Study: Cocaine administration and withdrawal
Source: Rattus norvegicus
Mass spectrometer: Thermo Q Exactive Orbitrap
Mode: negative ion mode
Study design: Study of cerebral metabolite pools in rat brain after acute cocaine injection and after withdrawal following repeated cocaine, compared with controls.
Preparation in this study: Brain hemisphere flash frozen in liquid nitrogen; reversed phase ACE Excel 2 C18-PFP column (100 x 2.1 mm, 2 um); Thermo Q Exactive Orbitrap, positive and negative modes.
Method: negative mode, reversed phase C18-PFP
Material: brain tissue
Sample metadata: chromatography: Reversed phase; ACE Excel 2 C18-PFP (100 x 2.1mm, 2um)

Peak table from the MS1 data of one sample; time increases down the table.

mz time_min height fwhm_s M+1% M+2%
258.0 2.05 1.3e5 2 13 -
518.2 2.05 3.7e5 2 25 6
777.0 2.05 6.5e4 2 34 14
680.3 2.07 4.9e4 2 28 -
188.0 2.09 4.3e5 2 12 1
326.1 2.09 2.4e5 2 18 4
514.9 2.09 1.2e5 2 21 7
144.0 2.09 9.1e4 2 14 -
653.0 2.09 4.6e4 3 38 10
874.9 2.12 9.6e4 1 35 13
518.2 2.12 9.1e4 2 21 -
683.0 2.12 7.3e4 2 38 23
645.0 2.12 4.4e4 2 32 9
943.9 2.13 4.1e4 1 44 -
356.1 2.14 2.5e6 2 17 3
712.9 2.14 1.2e6 2 41 12
712.3 2.14 3.0e5 2 - -
564.0 2.14 1.0e5 2 - -
194.1 2.14 7.0e4 2 19 -
751.8 2.14 5.3e4 2 - -
208.1 2.14 2.7e6 2 13 2
564.8 2.14 6.3e5 2 29 6
417.1 2.14 4.2e5 2 27 9
721.9 2.14 2.1e5 2 38 8
395.2 2.14 8.9e4 2 23 -
365.1 2.15 3.8e5 2 17 3
207.2 2.15 2.9e5 2 - -
416.2 2.15 1.8e5 2 - -
573.9 2.15 1.4e5 2 26 -
412.0 2.16 2.6e5 2 25 7
559.8 2.16 8.1e4 1 40 -
411.2 2.16 6.5e4 2 - -
573.2 2.16 4.0e4 2 - -
568.9 2.16 7.6e4 2 11 8
549.2 2.16 4.3e4 2 32 -
203.1 2.17 2.5e6 2 13 1
407.0 2.17 6.3e5 2 22 5
544.1 2.17 3.1e5 2 30 6
272.1 2.17 7.9e4 2 8 7
340.0 2.17 4.7e4 2 12 -
178.1 2.17 4.7e4 2 11 -
427.2 2.18 1.1e5 2 20 -
633.2 2.18 1.1e5 2 46 27
429.2 2.18 9.0e4 2 23 6
839.1 2.18 3.8e4 2 62 -
241.1 2.18 5.0e4 2 17 10
222.1 2.18 4.3e4 2 20 -
258.0 2.19 4.0e4 2 16 24
356.1 2.22 3.4e5 2 21 -
712.9 2.22 9.2e4 1 31 10
416.2 2.23 4.2e4 2 29 13
249.1 2.26 2.1e5 2 15 2
176.0 2.27 1.2e5 2 10 2
194.1 2.29 7.4e5 2 11 2
389.0 2.29 4.0e4 2 33 8
815.7 2.31 9.7e4 2 21 4
444.1 2.39 5.1e4 2 28 6
269.1 2.39 4.1e4 2 14 11
851.2 2.42 7.7e4 2 40 9
322.1 2.42 4.5e4 2 19 -
224.0 2.43 6.9e4 2 - -
192.0 2.43 5.0e4 2 10 -
231.0 2.44 3.7e4 2 17 -
380.1 2.50 9.6e4 2 22 4
884.6 2.50 4.5e4 3 27 -
822.7 2.52 1.6e5 2 23 7
309.1 2.57 5.3e4 2 20 6
414.1 2.59 2.7e5 4 24 4
858.2 2.63 1.4e5 3 - -
225.2 2.63 5.4e4 21 15 -
389.2 2.63 2.8e5 2 20 10
422.1 2.65 8.1e4 5 25 -
886.7 2.67 9.9e4 2 24 3
446.1 2.71 7.1e4 2 22 8
414.1 2.72 3.2e5 2 23 5
814.9 2.72 1.0e5 2 53 15
187.0 2.73 1.1e5 2 9 5
922.2 2.75 4.2e4 2 - -
400.2 2.76 5.9e5 2 23 4
800.9 2.76 1.8e5 2 47 14
823.2 2.76 5.0e4 2 56 29
922.8 2.76 5.0e4 3 - -
739.2 2.83 6.4e4 3 31 7
939.7 2.85 3.9e4 3 66 -
336.1 2.88 3.7e4 2 25 20
198.0 2.88 4.9e6 2 12 -
200.0 2.88 1.6e6 2 8 1
396.9 2.88 8.2e5 2 23 -
398.8 2.88 5.3e5 2 24 22
419.1 2.88 1.1e5 2 27 -
818.9 2.88 7.3e4 2 43 -
181.1 2.88 5.8e4 2 20 -
620.2 2.88 5.0e4 2 - -
621.2 2.88 4.1e4 2 60 23
471.2 2.89 1.9e5 2 25 9
396.3 2.89 8.0e4 2 - -
821.0 2.89 7.2e4 3 47 -
421.1 2.89 6.3e4 2 39 22
618.1 2.89 4.9e4 3 43 -
822.9 2.89 4.3e4 3 49 -
736.1 2.91 5.5e4 2 40 -
537.0 2.92 7.4e4 2 37 24
898.0 2.92 7.2e4 2 46 -
371.1 2.92 4.1e4 3 18 -
360.1 2.93 5.3e5 5 19 -
720.9 2.93 3.1e5 4 39 -
723.0 2.93 2.2e5 4 31 22
362.1 2.93 1.9e5 4 19 3
245.1 2.93 1.9e5 2 15 2
605.9 2.93 1.1e5 2 34 -
743.1 2.93 4.6e4 4 42 -
991.2 2.93 4.4e4 4 46 14
745.1 2.93 3.9e4 4 38 -
888.7 2.95 5.1e4 2 39 -
777.1 2.98 4.6e4 2 23 -
735.9 2.99 7.2e4 2 33 -
255.1 3.00 7.1e5 2 17 2
750.9 3.00 2.9e5 2 36 15
705.0 3.00 7.3e4 2 12 -
375.2 3.00 7.0e4 2 22 -
773.0 3.00 3.7e4 2 46 -
350.1 3.01 7.3e4 2 17 7
726.1 3.01 4.0e4 2 29 12
265.1 3.07 3.2e5 2 14 7
531.0 3.07 5.6e4 1 32 18
970.3 3.08 1.3e5 3 33 8
293.1 3.08 1.0e5 2 16 8
484.8 3.11 1.4e5 2 48 -
226.1 3.11 1.4e5 2 20 -
228.1 3.11 4.8e4 2 - -
619.4 3.11 4.2e4 4 33 -
242.0 3.12 1.0e6 2 13 -
244.0 3.12 9.5e5 2 10 1
486.8 3.12 2.4e5 2 - -
488.8 3.12 1.2e5 2 23 5
509.0 3.12 8.4e4 3 27 -
507.0 3.12 4.7e4 2 23 -
528.2 3.14 8.5e4 2 24 9
949.4 3.17 5.6e4 2 - -
337.1 3.27 1.7e5 2 21 4
995.9 3.44 8.8e4 2 54 9
952.2 3.45 1.8e5 3 35 7
895.2 3.46 2.3e5 2 31 3
894.2 3.47 6.0e4 2 - -
329.3 3.48 5.4e4 3 18 7
723.4 3.53 6.4e4 2 - -
849.6 3.53 7.6e4 2 - -
774.1 3.54 7.2e4 2 7 -
748.0 3.58 6.2e4 2 4 -
451.4 3.60 1.2e5 2 27 5
799.1 3.60 8.1e4 3 - -
513.1 3.60 7.3e4 2 42 8
638.8 3.60 6.1e4 2 19 -
410.2 3.66 4.6e4 3 26 6
984.7 3.66 4.0e4 3 45 12
881.6 3.73 9.0e4 2 12 -
257.2 3.74 4.2e4 2 15 -
830.9 3.79 7.4e4 2 - -
869.5 3.81 5.1e4 3 46 16
614.9 3.82 4.4e4 2 - -
457.2 3.82 5.3e4 2 29 11
665.7 3.84 5.8e4 2 9 -
887.8 3.84 3.9e4 2 - -
749.0 3.87 3.9e4 2 - -
795.5 3.90 7.8e4 2 - -
596.9 3.91 9.1e4 2 - -
796.0 3.91 8.3e4 3 7 -
885.4 3.91 4.0e4 1 12 -
647.7 3.92 4.4e4 3 - -
863.7 3.93 4.2e4 2 44 -
680.3 3.95 3.9e4 2 - -
670.4 3.98 5.2e4 2 13 -
158.2 4.07 2.2e6 2 9 1
157.4 4.07 4.8e5 2 - -
156.3 4.07 7.7e4 2 - -
827.6 4.07 4.2e4 3 12 -
487.3 4.11 1.0e6 2 25 5
243.2 4.11 3.3e5 2 4 -
509.3 4.11 1.2e5 2 31 8
975.4 4.11 1.2e5 2 58 19
997.4 4.11 7.4e4 2 55 22
444.3 4.12 5.0e4 2 22 -
283.2 4.13 1.5e5 2 16 2
870.0 4.14 4.9e4 2 16 -
410.3 4.15 4.6e4 2 24 9
444.3 4.17 1.0e5 2 29 -
446.3 4.22 3.9e4 2 34 7
804.2 4.26 6.2e4 2 5 -
285.2 4.40 3.7e5 2 18 2
142.1 4.40 4.1e4 2 - -
471.3 4.46 9.6e4 2 25 -
309.2 4.46 8.1e4 2 19 -
444.2 4.46 5.9e4 2 29 -
471.3 4.51 1.7e5 2 25 6
493.3 4.51 6.2e4 2 30 8
235.3 4.51 4.7e4 2 - -
515.3 4.51 3.7e4 2 28 10
333.3 4.54 2.2e5 2 25 4
157.1 4.60 7.3e4 2 10 -
335.2 4.61 5.0e4 2 25 22
239.2 4.62 6.5e4 2 21 -
377.0 4.65 4.8e4 2 28 -
293.2 4.65 5.2e5 2 19 3
311.3 4.67 7.1e5 2 19 3
333.2 4.67 7.0e4 2 25 -
155.1 4.67 6.1e4 2 - -
243.1 4.68 2.9e5 2 14 2
305.1 4.69 4.3e4 2 26 7
335.2 4.71 5.6e4 2 23 -
422.3 4.73 5.8e4 2 28 -
380.0 4.81 1.1e5 2 38 -
382.0 4.81 5.8e4 2 24 23
422.2 4.82 1.2e5 2 31 8
313.3 4.86 3.7e5 2 23 3
277.2 4.86 6.9e4 2 21 -
156.2 4.86 4.1e4 2 - -
213.2 4.86 3.7e4 2 17 -
361.3 4.89 7.0e4 2 23 6
397.3 4.89 3.9e4 2 - -
394.3 4.89 3.9e4 2 38 -
190.3 4.90 6.1e6 2 10 1
189.4 4.90 1.5e6 2 - -
381.2 4.90 3.9e4 2 24 24
241.1 4.91 7.2e5 2 16 3
188.3 4.91 1.4e5 2 - -
215.2 4.91 8.0e4 2 16 -
171.2 4.93 6.5e4 2 9 -
422.3 4.94 1.0e5 2 32 9
412.9 4.98 4.3e4 3 - -
514.3 4.99 9.7e4 2 32 11
422.3 4.99 5.0e4 1 - -
497.2 4.99 4.6e4 3 30 17
241.2 5.00 3.4e5 2 18 -
243.2 5.00 1.9e5 2 - -
407.4 5.01 8.2e5 2 23 4
837.6 5.01 1.0e5 2 59 27
491.0 5.01 8.9e4 2 24 -
815.4 5.01 5.8e4 2 - -
239.1 5.01 4.3e4 2 - -
257.2 5.02 3.9e4 2 20 7
223.2 5.03 1.2e5 2 16 -
279.1 5.03 6.1e4 2 15 -
316.2 5.03 5.5e4 2 - -
227.1 5.03 4.8e4 2 16 -
243.2 5.05 1.5e6 2 14 2
221.2 5.06 1.7e6 2 13 -
269.2 5.06 2.7e5 3 19 -
197.2 5.07 1.4e5 2 13 -
267.2 5.07 5.3e4 2 - -
194.1 5.07 3.7e4 2 - -
277.2 5.08 6.3e5 2 16 -
255.2 5.08 1.2e5 2 15 -
317.2 5.08 7.8e4 2 23 -
327.2 5.08 3.9e4 3 25 -
249.2 5.10 2.3e5 2 16 -
271.2 5.12 6.0e5 3 19 3
241.2 5.12 2.9e5 2 17 -
659.3 5.13 1.3e5 2 38 -
681.4 5.13 5.0e4 2 28 -
293.3 5.13 4.2e4 5 - -
317.2 5.13 2.4e5 2 21 -
635.3 5.14 7.5e5 2 28 6
657.2 5.14 1.9e5 2 29 -
295.3 5.14 1.7e5 3 19 -
391.3 5.15 1.2e5 2 30 8
267.3 5.15 5.8e4 2 - -
319.3 5.15 4.4e4 3 23 -
457.3 5.15 3.8e4 2 38 -
223.1 5.16 2.0e6 2 16 -
247.2 5.17 8.2e6 2 17 2
211.2 5.17 2.2e5 2 13 -
494.7 5.17 1.4e5 2 - -
199.2 5.17 8.8e5 2 14 2
297.3 5.17 5.5e5 2 20 -
661.3 5.17 4.1e5 2 26 5
683.3 5.17 1.3e5 2 28 10
285.3 5.19 8.2e4 2 - -
445.3 5.19 6.6e4 2 32 -
265.3 5.19 4.0e4 2 - -
954.8 5.19 4.6e4 8 - -
397.1 5.20 8.8e4 2 - -
398.2 5.20 4.5e4 2 - -
859.9 5.21 4.3e4 4 - -
399.1 5.21 6.4e4 2 - -
261.3 5.21 5.5e4 2 - -
225.2 5.22 5.6e6 2 14 2
286.2 5.22 7.1e4 2 20 -
357.1 5.22 5.1e4 2 - -
265.3 5.22 4.9e4 2 28 -
860.3 5.22 3.8e4 3 - -
297.2 5.23 4.6e5 2 23 -
501.2 5.23 5.9e4 2 37 9
663.2 5.23 3.7e4 2 27 -
249.2 5.23 1.4e7 2 17 2
281.3 5.23 5.0e5 5 21 -
498.9 5.23 3.0e5 3 - -
354.8 5.23 1.6e5 4 - -
498.1 5.23 7.9e4 2 37 -
441.3 5.23 7.3e4 3 - -
273.2 5.23 4.3e4 2 - -
213.2 5.24 1.2e7 2 14 1
462.7 5.24 1.3e5 2 33 -
846.2 5.24 1.2e5 5 - -
591.3 5.24 1.1e5 2 26 -
953.9 5.24 1.1e5 8 - -
237.2 5.24 5.7e4 3 - -
439.2 5.24 4.1e4 2 - -
299.3 5.25 1.5e6 2 21 3
385.2 5.25 4.5e4 2 - -
871.2 5.26 3.9e5 13 - -
384.9 5.26 5.4e4 2 - -
233.2 5.26 4.8e4 2 22 -
293.2 5.26 4.6e4 2 25 -
821.5 5.26 3.7e4 8 - -
398.9 5.26 2.2e5 5 28 5
869.6 5.26 1.4e5 8 - -
952.8 5.26 3.9e4 2 - -
275.2 5.27 2.9e6 1 20 -
883.3 5.27 1.1e5 8 - -
263.3 5.27 4.7e4 3 - -
311.2 5.27 4.9e5 2 20 7
287.3 5.27 4.0e4 2 24 -
251.2 5.28 2.7e6 2 18 -
239.2 5.28 1.1e6 2 16 -
884.0 5.28 4.6e5 13 - -
617.3 5.29 7.9e5 2 31 -
886.1 5.29 7.8e4 15 27 -
939.4 5.29 4.2e4 4 - -
291.2 5.29 4.1e4 2 30 -
254.4 5.29 2.0e6 2 19 -
593.3 5.29 8.5e5 2 27 -
518.2 5.29 7.8e4 2 - -
421.3 5.29 4.5e4 2 - -
227.2 5.31 9.7e6 1 15 1
494.2 5.31 1.7e5 1 - -
860.2 5.31 6.4e4 4 73 -
455.2 5.31 6.1e4 2 38 -
301.2 5.31 2.8e7 2 21 2
569.3 5.31 8.0e5 1 31 10
504.8 5.31 1.6e5 3 - -
604.9 5.31 1.5e5 1 - -
528.7 5.31 1.1e5 2 - -
633.0 5.31 8.4e4 1 26 19
859.7 5.31 8.3e4 3 - -
277.2 5.32 1.7e7 2 19 2
579.8 5.32 3.5e5 1 - -
873.2 5.32 7.2e4 2 - -
660.3 5.32 5.7e4 2 - -
496.9 5.32 5.5e4 3 - -
554.9 5.32 4.9e5 3 25 -
265.3 5.32 1.9e5 2 19 -
529.7 5.32 8.7e4 3 - -
603.2 5.32 8.3e4 2 - -
553.8 5.32 8.1e4 3 - -
586.3 5.32 4.7e4 3 - -
879.4 5.32 4.1e4 3 55 -
506.0 5.33 1.5e6 2 - -
325.2 5.33 6.2e5 2 29 -
530.3 5.33 1.5e5 2 - -
939.5 5.33 9.0e4 3 - -
409.0 5.33 7.4e4 2 - -
295.4 5.33 6.6e4 2 - -
585.3 5.33 5.9e4 2 - -
854.9 5.33 4.0e4 2 - -
253.2 5.34 8.0e7 2 17 2
506.8 5.34 9.1e6 2 30 5
298.9 5.34 1.9e5 2 - -
495.1 5.34 1.3e5 3 - -
351.0 5.34 6.5e4 3 - -
544.3 5.34 5.6e4 3 49 -
289.2 5.34 5.1e4 2 - -
833.7 5.34 4.6e4 3 - -
366.2 5.34 4.3e4 2 - -
619.3 5.35 1.7e6 2 33 10
494.7 5.35 5.7e5 3 - -
365.5 5.35 9.1e4 2 - -
661.1 5.35 4.3e4 3 - -
241.3 5.35 3.6e6 2 16 2
595.3 5.35 1.9e6 1 35 6
269.3 5.35 5.3e4 3 - -
271.4 5.35 4.2e4 1 - -
235.2 5.36 6.6e4 1 - -
556.8 5.36 6.0e4 2 - -
857.5 5.36 1.8e5 11 57 -
954.3 5.36 5.7e4 2 - -
327.2 5.37 3.7e6 2 22 -
582.7 5.37 1.0e6 2 - -
630.5 5.37 3.5e5 2 - -
521.4 5.37 1.1e5 2 - -
303.2 5.38 3.1e7 2 22 3
606.6 5.38 1.4e6 2 45 -
481.3 5.38 6.9e5 2 34 -
631.0 5.38 2.7e5 3 54 18
605.6 5.38 2.2e5 2 - -
784.8 5.38 1.3e5 2 - -
377.0 5.38 5.6e4 2 - -
819.0 5.38 4.9e4 5 - -
611.2 5.38 4.0e4 3 - -
279.2 5.38 4.7e7 2 18 2
558.9 5.38 4.1e6 2 30 -
